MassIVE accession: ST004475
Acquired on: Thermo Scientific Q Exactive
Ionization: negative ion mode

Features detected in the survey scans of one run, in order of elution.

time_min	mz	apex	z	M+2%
6.14	257.139	3.2e4	-	-
6.15	164.039	1.7e5	-	-
6.15	333.155	1.4e5	-	-
6.15	111.045	1.0e5	-	-
6.15	419.229	9.9e4	-	-
6.15	215.065	9.1e4	-	-
6.15	244.130	8.0e4	-	-
6.15	453.234	7.3e4	-	-
6.15	347.171	7.3e4	-	-
6.15	335.171	7.2e4	-	-
6.15	449.239	7.0e4	-	-
6.15	435.223	6.1e4	-	-
6.15	451.255	6.0e4	-	-
6.15	177.077	5.9e4	-	-
6.15	273.134	5.7e4	-	-
6.15	158.909	5.7e4	-	-
6.15	403.197	5.5e4	-	-
6.15	291.145	5.5e4	-	-
6.15	475.254	5.4e4	-	-
6.15	431.229	5.1e4	-	-
6.15	391.071	5.0e4	-	-
6.15	137.028	4.6e4	-	-
6.15	349.187	4.5e4	-	-
6.15	553.322	4.5e4	-	-
6.15	377.182	4.4e4	-	-
6.15	215.115	4.4e4	-	-
6.15	421.208	4.0e4	-	-
6.15	167.066	3.7e4	-	-
6.16	159.002	2.8e5	-	-
6.16	230.039	2.5e5	-	-
6.16	311.169	2.1e5	-	-
6.16	379.197	2.0e5	1	-
6.16	325.184	1.4e5	-	-
6.16	193.065	1.1e5	-	-
6.16	375.202	9.6e4	-	-
6.16	297.153	9.2e4	-	-
6.16	433.244	8.6e4	-	-
6.16	361.187	7.8e4	-	-
6.16	357.192	7.7e4	-	-
6.16	461.276	6.9e4	-	-
6.16	163.063	6.8e4	-	-
6.16	239.060	6.6e4	-	-
6.16	243.124	6.5e4	-	-
6.16	321.192	6.4e4	-	-
6.16	519.317	6.1e4	-	-
6.16	213.964	5.8e4	-	-
6.16	301.166	5.6e4	-	-
6.16	479.286	5.5e4	-	-
6.16	389.218	5.5e4	-	-
6.16	129.976	5.3e4	-	-
6.16	405.213	5.2e4	-	-
6.16	315.145	5.0e4	-	-
6.16	535.312	4.8e4	-	-
6.16	153.092	4.7e4	-	-
6.16	249.016	4.6e4	-	-
6.16	491.286	4.4e4	-	-
6.16	177.092	4.4e4	-	-
6.16	142.051	4.2e4	-	-
6.16	285.026	4.1e4	-	-
6.16	284.029	4.0e4	-	-
6.16	125.097	3.7e4	-	-
6.17	305.160	1.4e5	-	-
6.17	157.994	8.4e4	-	-
6.17	112.923	5.4e4	-	-
6.17	680.957	4.5e4	-	-
6.17	259.155	4.2e4	-	-
6.17	153.056	3.6e4	-	-
6.17	168.030	3.5e4	-	-
6.18	87.020	6.7e4	-	-
6.18	213.150	6.5e4	-	-
6.18	151.051	3.9e4	-	-
6.18	109.030	3.5e4	-	-
6.18	162.020	3.4e4	-	-
6.18	120.977	3.1e4	-	-
6.19	246.981	1.6e5	-	-
6.19	156.912	1.5e5	-	-
6.19	224.165	9.2e4	-	-
6.19	215.051	8.8e4	-	-
6.19	162.940	6.6e4	-	-
6.19	158.911	5.2e4	-	-
6.20	139.897	3.5e4	-	-
6.21	130.061	2.6e5	-	-
6.21	135.045	1.3e5	-	-
6.21	148.906	1.2e5	-	-
6.21	522.322	3.4e4	-	-
6.21	121.072	3.0e4	-	-
6.22	105.955	2.0e5	-	-
6.22	117.019	1.9e5	-	-
6.22	164.042	1.1e5	-	-
6.22	148.950	5.2e4	-	-
6.23	106.041	5.8e4	-	-
6.23	269.212	4.8e4	-	-
6.23	166.051	3.5e4	-	-
6.23	156.067	3.4e4	-	-
6.23	165.067	3.3e4	-	-
6.23	598.955	3.3e4	-	-
6.24	165.038	2.4e5	-	-
6.24	141.035	1.6e5	-	-
6.24	119.976	9.9e4	-	-
6.24	103.025	6.0e4	-	-
